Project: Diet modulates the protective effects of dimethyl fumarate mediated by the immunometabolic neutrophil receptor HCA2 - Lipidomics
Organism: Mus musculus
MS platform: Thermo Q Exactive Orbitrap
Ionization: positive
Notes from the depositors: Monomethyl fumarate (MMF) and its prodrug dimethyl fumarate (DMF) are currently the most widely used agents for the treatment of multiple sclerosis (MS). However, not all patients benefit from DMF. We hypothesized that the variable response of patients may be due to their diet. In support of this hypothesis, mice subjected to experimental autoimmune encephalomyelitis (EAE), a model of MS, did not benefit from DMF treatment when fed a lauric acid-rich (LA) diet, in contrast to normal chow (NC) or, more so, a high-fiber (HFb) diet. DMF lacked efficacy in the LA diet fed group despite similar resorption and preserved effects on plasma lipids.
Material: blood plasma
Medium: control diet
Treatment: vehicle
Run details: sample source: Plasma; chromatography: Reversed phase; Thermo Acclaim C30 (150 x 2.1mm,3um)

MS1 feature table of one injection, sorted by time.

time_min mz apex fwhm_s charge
2.99 1016.9650 3.0e6 13 -
2.99 849.5282 2.7e6 29 3
2.99 893.8895 2.7e6 28 3
2.99 712.7023 2.5e6 21 -
2.99 876.2161 2.5e6 13 -
2.99 788.9941 2.5e6 44 -
2.99 826.0338 2.4e6 13 -
2.99 923.2387 2.2e6 13 -
2.99 667.9244 2.0e6 35 2
2.99 890.5578 1.7e6 17 3
2.99 1406.3651 1.4e6 11 -
3.04 459.2452 7.8e6 27 -
3.04 972.6057 7.1e6 24 3
3.04 426.3548 7.1e6 10 -
3.04 869.5578 5.4e6 19 2
3.04 973.9462 3.9e6 19 3
3.04 1014.1502 3.6e6 16 -
3.04 1295.8037 3.1e6 24 2
3.04 879.2142 2.9e6 25 -
3.04 782.8291 2.9e6 25 -
3.04 1317.8162 2.9e6 19 1
3.09 496.3753 1.0e7 13 -
3.09 496.3076 9.0e6 19 -
3.09 1029.6229 4.7e6 21 1
3.09 803.5176 3.2e6 27 -
3.09 1340.3334 2.8e6 11 -
3.09 1252.2782 2.5e6 22 -
3.09 1273.7891 2.4e6 16 -
3.09 820.5131 2.3e6 38 -
3.09 724.4671 2.3e6 33 -
3.13 841.1973 9.7e6 29 1
3.13 1261.3155 6.1e6 13 1
3.13 679.1813 3.2e6 33 -
3.13 752.8108 2.4e6 36 -
3.13 313.2714 2.2e6 16 -
3.13 827.8641 1.5e6 27 -
3.17 850.5364 3.3e6 16 -
3.17 812.1807 3.3e6 30 -
3.17 857.2170 2.5e6 19 -
3.17 842.5416 2.1e6 21 -
3.17 835.8609 2.1e6 27 -
3.17 460.2484 1.9e6 35 -
3.21 454.2902 7.7e6 13 -
3.21 811.8470 6.7e6 16 1
3.21 796.8364 5.8e6 33 3
3.21 1534.9932 5.3e6 19 -
3.21 572.3674 4.5e6 19 -
3.21 805.8373 3.3e6 27 -
3.21 1186.2381 2.9e6 19 -
3.21 791.1628 2.7e6 14 -
3.21 1208.2510 2.6e6 19 -
3.21 767.8191 2.1e6 35 -
3.21 1097.6840 2.0e6 17 -
3.26 782.1616 4.9e6 22 3
3.26 511.3857 4.6e6 9 -
3.26 820.1780 2.9e6 35 -
3.31 551.3775 6.6e6 14 1
3.31 762.4920 4.8e6 11 3
3.31 767.1516 4.0e6 27 -
3.31 1069.1867 2.8e6 11 -
3.31 1090.6943 2.2e6 11 2
3.36 485.2606 1.1e7 14 1
3.36 718.4655 1.0e7 14 3
3.36 747.8161 6.7e6 11 3
3.36 487.3491 6.4e6 11 1
3.36 560.3074 4.0e6 11 -
3.36 636.4179 4.0e6 11 -
3.36 651.0928 3.0e6 8 3
3.36 902.0849 3.0e6 16 -
3.36 777.1661 2.2e6 19 3
3.36 923.5959 2.1e6 14 -
3.36 1053.6757 2.1e6 14 -
3.36 309.2763 1.9e6 60 -
3.36 1031.6962 1.8e6 11 -
3.36 902.5867 1.6e6 14 -
3.36 621.7415 1.3e6 14 3
3.36 545.3547 1.0e6 11 -
3.40 540.3619 9.5e6 14 1
3.40 980.6298 8.4e6 19 2
3.40 733.1408 6.8e6 17 3
3.40 1002.6430 6.2e6 19 2
3.40 1024.6570 4.5e6 19 2
3.40 1046.6673 4.2e6 11 2
3.40 480.3053 4.1e6 14 -
3.40 879.5695 3.2e6 16 2
3.40 870.5220 3.0e6 16 2
3.40 892.5345 2.9e6 14 1
3.40 862.0078 2.3e6 14 2
3.40 914.5471 2.3e6 19 2
3.40 752.4775 1.7e6 14 -
3.40 607.0665 1.5e6 11 3
3.40 562.3441 1.4e6 11 -
3.40 972.1163 1.3e6 11 -
3.40 636.7515 1.3e6 14 -
3.40 639.7461 8.9e5 19 -
3.45 826.4950 5.3e6 14 2
3.45 848.5083 4.2e6 16 2
3.45 857.5567 3.5e6 16 2
3.45 817.9816 3.4e6 14 2
3.45 835.5447 3.1e6 14 2
3.45 782.4689 2.9e6 19 -
3.45 884.0643 2.8e6 16 1
3.45 839.9958 2.7e6 19 2
3.45 906.0768 2.4e6 19 2
3.45 929.0924 1.9e6 17 -
3.45 928.0910 1.8e6 22 -
3.45 751.9429 1.4e6 19 2
3.45 590.3783 9.3e5 11 -
3.45 950.1033 9.3e5 14 2
3.45 624.7377 8.6e5 14 -
3.45 784.5732 7.1e5 19 -
3.45 654.0895 7.1e5 14 -
3.49 480.3413 4.2e6 14 1
3.49 570.3487 3.7e6 11 -
3.49 804.4823 3.4e6 14 2
3.49 813.5314 2.8e6 16 2
3.49 795.9687 2.4e6 19 2
3.49 595.7216 1.2e6 14 -
3.49 502.3233 5.7e5 8 -
3.49 374.3000 5.1e5 11 -
3.54 862.0516 3.3e6 19 2
3.54 791.5186 2.7e6 11 2
3.54 773.9563 2.2e6 16 2
3.54 760.4567 1.4e6 14 -
3.54 747.4923 8.7e5 17 -
3.54 828.5969 7.6e5 14 -
3.54 725.4797 7.2e5 14 2
3.54 1326.7732 6.5e5 19 -
3.54 595.3865 6.3e5 11 -
3.54 851.0263 5.0e5 21 -
3.54 829.0132 3.5e5 14 -
3.58 586.3877 7.9e6 17 3
3.58 840.0378 4.4e6 14 1
3.58 818.0253 3.9e6 17 2
3.58 796.0126 3.8e6 14 2
3.58 571.7122 2.9e6 17 3
3.58 769.5046 1.3e6 17 2
3.58 1282.7495 8.4e5 17 -
3.58 729.9298 7.4e5 14 -
3.58 829.5172 7.3e5 9 -
3.58 610.0641 7.1e5 11 -
3.63 473.2607 4.0e6 11 1
3.63 773.9992 2.6e6 17 2
3.63 751.9877 1.8e6 14 2
3.63 492.3413 1.8e6 14 -
3.63 1125.5179 1.3e6 9 1
3.63 548.3079 1.1e6 14 -
3.63 1238.7226 9.9e5 20 1
3.63 841.5395 8.4e5 24 -
3.68 760.5004 1.0e7 14 2
3.68 738.4876 5.4e6 13 2
3.68 614.1775 1.3e6 19 1
3.68 557.0376 1.2e6 11 3
3.68 1150.6708 9.7e5 17 1
3.68 1194.6964 8.5e5 25 1
3.68 657.1988 8.0e5 13 -
3.68 703.4683 5.4e5 11 -
3.68 1111.5032 5.2e5 14 -
3.68 944.2618 4.7e5 13 -
3.68 824.5235 4.1e5 11 -
3.68 600.3207 4.1e5 11 -
3.68 389.9704 4.0e5 24 -
3.68 632.1667 4.0e5 16 -
3.68 734.7178 3.4e5 16 -
3.73 508.3732 1.0e7 11 1
3.73 536.3680 8.3e6 15 1
3.73 716.4752 2.8e6 16 2
3.73 676.2303 2.5e6 16 1
3.73 530.3552 1.8e6 11 -
3.73 558.3495 1.5e6 13 -
3.73 694.4620 1.3e6 16 2
3.73 1106.6468 9.1e5 13 -
3.73 729.9752 7.5e5 21 2
3.73 684.1603 5.5e5 13 -
3.73 346.0067 3.8e5 26 -
3.73 698.2121 2.9e5 11 -
3.77 554.1728 5.3e6 10 1
3.77 371.0989 4.7e6 10 1
3.77 355.0676 2.4e6 10 -
3.77 672.4487 9.0e5 10 2
3.77 900.2366 6.5e5 13 -
3.77 841.8705 4.0e5 15 -
3.77 900.5702 3.8e5 12 -
3.77 666.4297 3.6e5 11 -
3.81 856.2105 1.4e6 10 -
3.81 914.9121 9.2e5 15 -
3.81 841.2008 7.1e5 10 -
3.81 827.1939 6.4e5 10 -
3.81 574.3836 6.0e5 12 -
3.81 885.8959 5.5e5 19 -
3.81 299.2560 4.9e5 10 -
3.81 811.8490 4.6e5 10 -
3.85 1139.5354 4.2e6 15 1
3.85 428.3711 4.2e6 9 1
3.85 650.4359 3.6e6 14 1
3.85 672.4175 1.1e6 9 1
3.85 914.3372 1.0e6 24 -
3.85 1042.6836 9.0e5 7 -
3.85 850.2049 5.5e5 9 -
3.85 885.2271 5.0e5 18 -
3.85 929.2535 4.3e5 21 -
3.89 562.3239 7.6e6 24 -
3.89 338.3394 4.0e5 12 -
3.93 1139.7057 1.3e6 21 -
3.96 1137.6989 6.0e6 21 -
3.96 1103.7048 4.7e6 11 1
3.96 1104.2070 3.0e6 16 2
3.96 1019.6976 1.5e6 21 -
4.00 1572.0950 8.7e6 13 -
4.00 808.0296 5.0e6 13 2
4.00 1085.6825 4.8e6 11 1
4.00 1059.2183 4.3e6 13 -
4.00 1365.3862 4.1e6 11 2
4.00 1059.7219 1.9e6 11 -
4.00 1662.0568 1.9e6 9 -
4.00 1044.7022 1.1e6 8 -
4.03 1073.7460 1.0e7 11 1
4.03 524.4006 7.8e6 13 -
4.03 341.3027 2.4e6 16 -
4.03 524.5025 1.5e6 14 -
4.07 1095.7278 4.2e6 14 1
4.07 1138.7010 3.8e6 21 -
4.07 1027.6627 3.0e6 14 -
4.07 1005.6811 2.3e6 12 -
4.07 282.2772 1.7e6 9 -
4.11 482.3216 9.5e6 13 -
4.11 563.3277 2.5e6 24 -
4.11 1049.6460 1.2e6 8 -
4.11 504.3027 1.1e6 8 -
4.11 828.6001 9.8e5 8 -
4.11 805.5327 9.3e5 6 -
4.11 513.2929 8.0e5 8 -
4.15 572.3655 6.4e6 11 -
4.15 614.3375 4.3e6 14 1
4.15 913.3329 1.5e6 7 -
4.15 740.5483 7.5e5 8 1
4.15 338.3400 5.3e5 14 -
4.18 518.3193 1.5e6 8 -
4.18 682.3253 6.7e5 6 -
4.18 598.3818 4.9e5 6 -
4.18 872.0758 3.9e5 4 -
4.18 635.4834 3.4e5 4 -
4.18 459.2455 3.1e5 9 -
4.18 650.4367 2.4e5 6 -
4.20 576.3999 1.1e6 7 1
4.20 544.3356 6.3e5 9 -
4.20 386.3236 3.5e5 7 -
4.20 629.4361 3.2e5 6 -
4.20 690.4668 2.7e5 6 -
4.23 408.3064 1.8e6 7 1
4.23 771.6422 8.3e5 4 1
4.23 362.3010 7.3e5 7 1
4.23 266.1713 5.4e5 7 -
4.23 406.2906 4.9e5 9 -
4.23 1041.7010 3.7e5 4 -
4.23 250.1764 2.6e5 9 -
4.23 346.0085 2.4e5 129 -
4.25 793.6240 9.0e5 6 -
4.25 366.2177 7.4e5 7 1
4.25 355.0680 4.2e5 7 -
4.25 406.3279 2.7e5 51 -
4.27 628.1922 4.8e6 9 1
4.27 607.2502 7.5e5 9 1
4.27 996.6716 5.8e5 15 2
4.27 371.0994 4.1e5 9 1
4.27 1130.6133 3.7e5 6 1
4.27 1040.1914 2.7e5 10 -
4.27 445.1178 2.2e5 7 -
4.29 585.2684 3.1e6 9 1
4.29 508.3747 1.2e6 11 1
4.29 299.1373 6.9e5 9 1
4.29 974.6579 6.0e5 16 2
4.29 952.6450 5.8e5 13 2
4.29 629.2314 5.1e5 9 1
4.29 651.2141 3.9e5 7 1
4.32 480.3794 5.4e5 11 1
4.32 440.2906 3.5e5 10 1
4.32 664.4523 2.9e5 19 1
4.32 1017.6781 2.8e5 11 2
4.34 930.6327 4.9e5 14 2
4.34 995.6653 4.4e5 10 2
4.34 973.6536 3.1e5 15 2
4.34 908.6209 2.9e5 18 2
4.34 951.6387 2.7e5 15 2
4.34 1144.6271 2.2e5 7 1
4.37 560.3666 1.1e7 11 1
4.37 501.2935 2.4e6 9 1
4.37 532.3722 1.1e6 11 1
4.37 576.3405 5.8e5 11 1
4.37 628.3542 5.6e5 11 1
4.37 473.2987 3.8e5 11 -
4.37 927.3503 2.7e5 14 -
4.37 707.5047 2.6e5 12 1
4.41 510.3903 8.0e6 11 1
4.41 489.3113 1.5e6 9 1
4.41 511.2934 1.1e6 9 1
4.41 896.6118 1.1e6 6 -
4.41 520.3746 1.0e6 11 1
4.41 466.3277 4.4e5 9 -
4.41 905.3674 3.4e5 9 1
4.44 793.6255 3.4e6 8 1
4.44 771.6433 1.2e6 8 1
4.44 431.3829 9.1e5 9 1
4.44 362.3014 7.7e5 9 1
4.44 424.2808 7.3e5 11 -
4.44 536.4062 5.4e5 11 1
4.44 266.1716 5.0e5 9 -
4.44 564.4006 4.6e5 12 1
4.44 929.6253 3.0e5 14 2
4.44 538.4282 2.9e5 12 -
4.44 711.1966 2.6e5 6 -
4.44 334.3073 2.3e5 14 -
4.48 1047.6841 5.6e5 8 1
4.48 508.4118 2.9e5 13 1
4.50 678.4694 1.5e6 11 1
4.50 700.4512 2.2e5 11 1
4.57 503.3278 5.0e5 14 1
4.57 456.4040 3.5e5 9 1
4.57 562.4223 3.3e5 13 1
4.57 672.4594 2.5e5 12 1
4.64 971.5616 4.0e5 6 -
4.67 955.5887 1.4e6 9 1
4.67 525.3102 3.2e5 12 1
4.67 547.2916 3.2e5 16 1
4.70 615.4586 1.7e6 7 1
4.70 950.6355 1.4e6 9 1
4.70 637.4408 7.5e5 7 1
4.70 727.5004 6.3e5 7 -
4.70 720.4564 5.0e5 7 1
4.70 705.5189 3.9e5 9 1
4.70 561.3711 3.6e5 11 -
4.70 455.3336 3.1e5 9 -
4.70 694.4413 3.1e5 8 -
4.70 698.4752 2.5e5 7 1
4.70 453.3176 2.3e5 12 -
4.72 546.3523 4.2e6 12 1
4.72 1029.6742 2.1e6 12 1
4.72 487.2786 9.2e5 12 1
4.72 1051.6546 5.0e5 8 1
4.72 544.3378 4.7e5 13 -
4.72 389.9721 4.5e5 56 -
4.72 542.3206 4.4e5 13 1
4.72 782.5672 3.2e5 15 1
4.72 760.5833 3.0e5 18 -
4.72 339.1533 2.3e5 11 -
4.76 790.5579 1.5e6 15 1
4.76 518.3209 1.1e6 12 1
4.76 812.5406 8.7e5 15 1
4.76 459.2472 3.7e5 12 -
4.76 633.4689 3.5e5 13 -
4.76 626.4146 3.1e5 8 -
4.76 457.9595 3.0e5 44 -
4.76 800.5031 2.5e5 29 -
4.80 600.3985 3.8e6 8 1
4.80 515.3099 3.4e6 11 1
4.80 590.3569 9.3e5 11 1
4.80 838.5587 5.0e5 15 1
4.80 541.3256 4.0e5 8 -
4.80 725.5177 2.3e5 15 -
4.84 578.4166 4.8e6 12 1
4.84 788.5433 8.9e5 20 1
4.84 310.3094 7.7e5 8 -
4.84 702.2122 6.7e5 7 1
4.84 642.3706 5.8e5 12 -
4.84 534.3909 5.4e5 12 1
4.84 810.5249 4.9e5 12 1
4.84 836.5396 3.2e5 14 1
4.84 860.5389 3.0e5 15 1
4.84 984.6290 2.4e5 23 -
4.86 413.2651 4.4e5 10 -
4.86 862.5453 3.6e5 24 -
4.86 1023.6525 3.3e5 26 -
4.86 818.5184 3.1e5 24 -
4.86 379.2808 3.0e5 7 -
4.86 814.5594 2.7e5 23 -
4.86 866.9591 2.2e5 23 -
4.86 844.7326 2.2e5 22 -
4.86 854.5526 2.2e5 31 -
4.89 827.5237 2.7e5 22 -
4.89 857.9514 2.3e5 31 -
4.92 825.6111 2.6e5 10 -
4.95 393.2966 2.4e6 8 1
4.97 800.9077 2.3e5 52 -
4.97 818.3175 2.2e5 31 -
4.97 844.9336 2.2e5 25 -
5.01 473.3173 1.6e6 9 1
5.01 604.4332 1.4e6 11 1
5.01 1006.6615 9.6e5 9 1
5.01 1011.6140 7.5e5 9 -
5.01 336.3253 3.4e5 7 -
5.01 1032.6961 3.2e5 7 -
5.01 809.9137 3.0e5 18 -
5.01 836.1284 2.9e5 26 -
5.01 1046.4192 2.9e5 22 -
5.01 851.6269 2.9e5 8 -
5.01 809.5120 2.8e5 24 -
5.01 832.5461 2.5e5 15 -
5.01 368.4244 2.4e5 8 -
5.01 835.9275 2.3e5 31 -
5.01 952.6022 2.3e5 22 -
